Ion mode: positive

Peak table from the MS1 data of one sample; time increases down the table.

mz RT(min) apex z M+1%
156.991 6.41 3.7e4 - -
174.076 6.44 1.1e5 - -
394.097 6.44 6.6e4 - -
128.071 6.44 6.6e4 - -
329.118 6.44 4.1e4 - -
337.104 6.44 3.4e4 - -
113.107 6.46 1.0e5 - -
115.123 6.46 8.3e4 - -
172.106 6.46 5.4e4 - -
128.101 6.46 4.9e4 - -
103.955 6.46 4.4e4 - -
227.139 6.46 3.6e4 - -
118.123 6.49 5.6e4 - -
166.107 6.49 5.4e4 - -
221.121 6.49 3.8e4 - -
90.091 6.52 1.4e5 - -
136.061 6.52 6.3e4 - -
145.986 6.52 4.2e4 - -
347.107 6.57 8.2e4 - -
134.081 6.57 5.3e4 - -
198.160 6.57 5.0e4 - -
290.058 6.57 3.8e4 - -
207.017 6.59 3.7e4 - -
146.045 6.62 2.1e5 - -
434.091 6.62 1.1e5 - -
208.045 6.62 8.6e4 - -
247.042 6.62 8.3e4 - -
180.050 6.62 6.2e4 - -
326.108 6.62 5.0e4 - -
188.114 6.62 4.5e4 - -
128.034 6.62 4.4e4 - -
481.017 6.62 4.4e4 - -
230.027 6.64 4.0e5 - -
209.077 6.64 2.0e5 - -
157.170 6.64 5.7e4 - -
201.051 6.64 4.6e4 - -
339.150 6.64 3.6e4 - -
261.000 6.64 3.5e4 - -
162.998 6.67 6.0e4 - -
185.056 6.67 5.2e4 - -
150.076 6.67 3.5e4 - -
401.049 6.69 4.0e5 - -
202.082 6.69 1.2e5 - -
173.165 6.69 6.2e4 - -
198.124 6.69 4.7e4 - -
232.043 6.72 4.2e5 - -
203.139 6.72 3.3e5 1 11
214.032 6.72 2.3e5 - -
417.023 6.72 6.8e4 - -
174.059 6.72 5.9e4 - -
230.006 6.72 4.0e4 - -
195.038 6.74 2.8e5 - -
246.001 6.74 6.6e4 - -
276.118 6.74 4.1e4 - -
414.068 6.74 3.5e4 - -
231.030 6.74 3.4e4 - -
125.035 6.77 5.5e4 - -
275.073 6.79 7.4e4 - -
435.080 6.79 4.0e4 - -
245.149 6.79 3.7e4 - -
85.028 6.79 3.5e4 - -
231.109 6.82 2.0e5 - -
159.151 6.82 6.0e4 - -
454.061 6.82 5.4e4 - -
236.064 6.82 5.0e4 - -
211.012 6.82 3.7e4 - -
200.017 6.82 3.5e4 - -
163.071 6.84 1.1e5 - -
161.092 6.87 1.1e5 - -
296.148 6.87 8.4e4 - -
293.117 6.87 5.5e4 - -
287.127 6.87 5.4e4 - -
471.031 6.87 5.2e4 - -
309.128 6.87 5.0e4 - -
196.022 6.87 4.3e4 - -
283.053 6.87 3.9e4 - -
207.017 6.87 3.5e4 - -
367.093 6.89 1.7e5 - -
534.187 6.89 9.5e4 - -
244.079 6.89 8.5e4 - -
290.134 6.89 6.5e4 - -
464.140 6.89 6.0e4 - -
315.142 6.89 6.0e4 - -
103.039 6.89 5.9e4 - -
331.137 6.89 5.3e4 - -
329.095 6.89 4.4e4 - -
120.070 6.89 3.7e4 - -
385.016 6.89 3.5e4 - -
72.081 6.92 3.2e5 - -
466.119 6.92 2.3e5 1 22
400.053 6.92 1.1e5 - -
423.031 6.92 1.1e5 - -
349.104 6.92 1.1e5 - -
174.998 6.92 9.4e4 - -
255.008 6.92 7.9e4 - -
209.003 6.92 7.1e4 - -
325.123 6.92 5.9e4 - -
123.097 6.94 1.6e5 - -
470.152 6.94 8.2e4 - -
528.173 6.94 7.5e4 - -
179.035 6.94 6.3e4 - -
175.043 6.94 5.6e4 - -
428.138 6.94 4.5e4 - -
123.103 6.94 3.5e4 - -
118.082 6.94 3.4e4 - -
119.090 6.97 2.6e5 - -
177.088 6.97 6.4e4 - -
402.052 6.97 6.2e4 - -
157.134 6.97 6.1e4 - -
526.203 6.97 6.0e4 - -
496.146 6.97 4.8e4 - -
250.051 6.97 4.5e4 - -
516.176 6.97 3.9e4 - -
722.508 6.97 3.8e4 - -
601.334 6.97 3.5e4 - -
537.166 6.97 3.4e4 - -
331.063 6.99 1.4e5 - -
236.998 6.99 5.1e4 - -
288.202 6.99 4.9e4 - -
116.065 7.02 1.7e5 - -
220.094 7.02 9.1e4 - -
132.095 7.02 4.6e4 - -
183.061 7.02 4.5e4 - -
161.165 7.04 1.7e5 - -
222.055 7.04 9.5e4 - -
166.051 7.04 8.2e4 - -
184.144 7.04 6.7e4 - -
168.077 7.04 5.4e4 - -
125.107 7.04 3.5e4 - -
226.122 7.07 4.2e5 - -
288.118 7.07 2.9e5 1 15
181.028 7.07 2.6e5 - -
176.139 7.07 2.1e5 - -
527.200 7.07 2.0e5 1 20
162.009 7.07 1.2e5 - -
245.124 7.07 8.3e4 - -
502.067 7.07 6.5e4 - -
441.270 7.07 4.4e4 - -
495.174 7.09 2.1e5 1 22
509.189 7.09 1.5e5 - -
558.146 7.09 1.5e5 - -
517.037 7.09 1.4e5 - -
199.001 7.09 1.3e5 - -
469.146 7.09 9.6e4 - -
562.181 7.09 9.3e4 - -
116.063 7.09 7.0e4 - -
437.121 7.09 6.5e4 - -
494.177 7.09 6.5e4 - -
580.191 7.09 6.1e4 - -
335.157 7.09 5.4e4 - -
196.004 7.09 5.0e4 - -
557.150 7.09 4.3e4 - -
206.077 7.12 2.6e5 - -
289.102 7.12 2.0e5 - -
205.118 7.12 1.6e5 - -
576.157 7.12 1.5e5 - -
495.055 7.12 1.4e5 - -
439.108 7.12 1.2e5 - -
525.161 7.12 1.1e5 - -
124.024 7.12 9.2e4 - -
500.144 7.12 8.3e4 - -
593.147 7.12 7.6e4 - -
294.132 7.12 6.5e4 - -
413.141 7.12 6.2e4 - -
449.337 7.12 5.0e4 - -
279.093 7.12 4.6e4 - -
295.211 7.12 4.1e4 - -
461.070 7.14 4.0e5 1 20
594.144 7.14 4.0e5 1 26
283.132 7.14 3.9e5 - -
501.063 7.14 3.7e5 - -
116.103 7.14 3.4e5 - -
304.150 7.14 9.4e4 - -
532.171 7.14 9.2e4 - -
493.132 7.14 7.7e4 - -
159.186 7.14 6.8e4 - -
101.107 7.14 6.7e4 - -
121.087 7.14 6.2e4 - -
574.177 7.14 5.9e4 - -
164.007 7.14 5.3e4 - -
556.166 7.14 5.2e4 - -
130.123 7.14 5.2e4 - -
200.997 7.14 5.2e4 - -
979.136 7.14 4.0e4 - -
237.148 7.14 3.5e4 - -
494.131 7.17 3.8e5 1 22
437.108 7.17 1.8e5 - -
536.142 7.17 1.6e5 - -
122.080 7.17 1.2e5 - -
167.048 7.17 1.1e5 - -
555.194 7.17 1.0e5 - -
514.159 7.17 9.4e4 - -
160.133 7.17 8.6e4 - -
333.172 7.17 7.9e4 - -
609.193 7.17 6.7e4 - -
122.120 7.17 6.4e4 - -
305.147 7.17 5.8e4 - -
675.226 7.17 5.0e4 - -
576.134 7.17 4.6e4 - -
174.124 7.17 4.5e4 - -
243.061 7.17 4.4e4 - -
147.092 7.17 3.9e4 - -
472.145 7.17 3.7e4 - -
508.146 7.19 3.2e5 1 22
478.083 7.19 2.5e5 - -
553.153 7.19 2.2e5 - -
573.205 7.19 2.2e5 1 21
693.239 7.19 1.8e5 1 26
376.134 7.19 1.7e5 - -
158.092 7.19 1.2e5 - -
473.142 7.19 9.5e4 - -
507.150 7.19 9.3e4 - -
669.215 7.19 9.0e4 - -
189.039 7.19 8.8e4 - -
426.104 7.19 8.8e4 - -
228.086 7.19 8.4e4 - -
354.202 7.19 6.5e4 - -
460.087 7.19 6.4e4 - -
163.111 7.19 6.2e4 - -
641.220 7.19 6.0e4 - -
309.040 7.19 5.9e4 - -
430.158 7.19 5.6e4 - -
457.303 7.19 5.0e4 - -
310.112 7.19 4.7e4 - -
221.017 7.19 3.6e4 - -
168.069 7.22 4.8e5 - -
261.071 7.22 4.7e5 1 10
687.224 7.22 4.3e5 1 31
327.158 7.22 3.6e5 1 14
395.097 7.22 3.1e5 - -
511.158 7.22 2.8e5 1 26
157.097 7.22 2.7e5 - -
191.103 7.22 1.6e5 - -
571.179 7.22 1.5e5 - -
115.050 7.22 1.5e5 - -
515.152 7.22 1.2e5 - -
510.161 7.22 1.1e5 - -
691.219 7.22 1.1e5 - -
686.226 7.22 1.0e5 - -
497.142 7.22 9.8e4 - -
231.134 7.22 8.5e4 - -
600.158 7.22 7.7e4 - -
491.152 7.22 6.5e4 - -
370.114 7.22 6.1e4 - -
231.124 7.22 5.9e4 - -
291.070 7.22 5.7e4 - -
481.114 7.22 5.4e4 - -
366.050 7.22 5.3e4 - -
721.505 7.22 5.1e4 - -
368.098 7.22 4.2e4 - -
169.061 7.22 4.2e4 - -
142.086 7.22 4.0e4 - -
243.110 7.22 3.7e4 - -
452.103 7.22 3.6e4 - -
215.139 7.22 3.4e4 - -
468.152 7.22 3.4e4 - -
241.154 7.24 4.5e5 1 13
201.039 7.24 2.1e5 - -
560.165 7.24 2.0e5 - -
130.050 7.24 1.7e5 - -
578.176 7.24 1.3e5 - -
116.077 7.24 1.2e5 - -
539.153 7.24 1.2e5 - -
190.084 7.24 1.1e5 - -
116.057 7.24 1.0e5 - -
116.083 7.24 9.9e4 - -
440.139 7.24 9.9e4 - -
422.109 7.24 9.8e4 - -
350.088 7.24 8.9e4 - -
289.146 7.24 7.2e4 - -
464.128 7.24 7.1e4 - -
373.171 7.24 6.8e4 - -
477.102 7.24 6.5e4 - -
610.117 7.24 6.3e4 - -
124.089 7.24 5.7e4 - -
570.182 7.24 5.3e4 - -
400.125 7.24 5.2e4 - -
494.150 7.24 4.7e4 - -
455.118 7.27 4.6e5 - -
475.129 7.27 4.0e5 1 25
424.144 7.27 2.6e5 1 21
116.038 7.27 2.4e5 - -
116.105 7.27 2.4e5 - -
465.152 7.27 1.3e5 - -
122.088 7.27 1.2e5 - -
177.160 7.27 8.1e4 - -
522.126 7.27 7.7e4 - -
420.094 7.27 7.6e4 - -
477.044 7.27 7.5e4 - -
219.019 7.27 7.1e4 - -
406.116 7.27 7.1e4 - -
421.144 7.27 6.9e4 - -
172.060 7.27 6.6e4 - -
517.171 7.27 5.8e4 - -
238.128 7.27 5.7e4 - -
310.175 7.27 5.3e4 - -
273.038 7.27 5.1e4 - -
495.114 7.27 4.6e4 - -
524.141 7.27 4.5e4 - -
128.071 7.27 4.1e4 - -
464.155 7.27 3.8e4 - -
538.121 7.27 3.7e4 - -
540.137 7.29 1.8e5 - -
127.050 7.29 7.7e4 - -
140.002 7.29 7.6e4 - -
655.199 7.29 7.0e4 - -
484.146 7.29 6.9e4 - -
485.189 7.29 5.4e4 - -
290.110 7.32 2.3e5 - -
493.148 7.32 1.2e5 - -
542.153 7.32 8.3e4 - -
500.065 7.32 7.4e4 - -
245.076 7.32 5.2e4 - -
271.092 7.34 2.9e5 1 17
139.050 7.34 2.7e5 - -
190.107 7.34 2.6e5 - -
378.083 7.34 2.0e5 - -
478.099 7.34 1.1e5 - -
405.082 7.34 8.0e4 - -
455.131 7.34 6.1e4 - -
440.058 7.34 5.0e4 - -
284.135 7.34 4.8e4 - -
233.046 7.34 4.3e4 - -
384.093 7.34 3.5e4 - -
405.113 7.37 4.0e5 - -
157.061 7.37 3.6e5 - -
468.137 7.37 3.3e5 - -
463.127 7.37 3.3e5 - -
418.075 7.37 2.7e5 1 15
74.096 7.37 2.1e5 - -
392.118 7.37 2.0e5 1 20
187.108 7.37 1.9e5 - -
261.144 7.37 1.7e5 - -
189.123 7.37 1.7e5 - -
414.104 7.37 1.6e5 - -
194.048 7.37 1.0e5 - -
270.073 7.37 9.3e4 - -
395.110 7.37 6.4e4 - -
332.078 7.37 6.2e4 - -
319.095 7.37 5.6e4 - -
134.061 7.37 5.5e4 - -
229.082 7.37 5.4e4 - -
456.161 7.37 4.6e4 - -
326.107 7.37 4.4e4 - -
419.059 7.37 4.0e4 - -
413.120 7.39 2.0e5 - -
176.092 7.39 1.8e5 - -
315.034 7.39 1.5e5 - -
406.078 7.39 1.1e5 - -
460.073 7.39 9.4e4 - -
417.079 7.39 9.3e4 - -
306.081 7.39 8.6e4 - -
360.072 7.39 7.3e4 - -
517.097 7.39 5.7e4 - -
117.077 7.39 5.3e4 - -
342.102 7.39 5.1e4 - -
352.104 7.39 4.5e4 - -
538.162 7.42 4.3e5 - -
648.199 7.42 2.1e5 - -
369.042 7.42 1.9e5 - -
630.189 7.42 1.8e5 - -
638.173 7.42 1.4e5 - -
155.010 7.42 1.0e5 - -
450.124 7.42 8.5e4 - -
171.029 7.42 8.0e4 - -
544.132 7.42 7.2e4 - -
184.085 7.42 5.0e4 - -
289.055 7.42 4.9e4 - -
272.076 7.42 4.7e4 - -
218.046 7.42 4.3e4 - -
412.124 7.42 4.3e4 - -
275.087 7.44 3.6e5 - -
528.135 7.44 2.9e5 1 26
217.118 7.44 1.8e5 - -
248.095 7.44 1.7e5 - -
620.161 7.44 1.3e5 - -
356.121 7.44 8.3e4 - -
629.190 7.44 6.2e4 - -
91.054 7.44 5.2e4 - -
231.143 7.44 3.9e4 - -
616.173 7.47 2.8e5 - -
147.044 7.47 2.8e5 - -
119.049 7.47 2.7e5 - -
606.147 7.47 1.3e5 1 34
366.149 7.47 1.1e5 - -
142.096 7.47 1.1e5 - -
429.044 7.47 8.9e4 - -
463.028 7.47 8.5e4 - -
577.167 7.47 8.3e4 - -
129.092 7.47 7.3e4 - -
633.200 7.47 6.6e4 - -
190.102 7.47 5.4e4 - -
313.175 7.47 5.0e4 - -
485.069 7.47 4.7e4 - -
383.150 7.47 4.6e4 - -
308.116 7.47 4.4e4 - -
156.074 7.49 4.6e5 - -
122.082 7.49 4.4e5 - -
123.044 7.49 3.9e5 1 11
115.039 7.49 2.5e5 - -
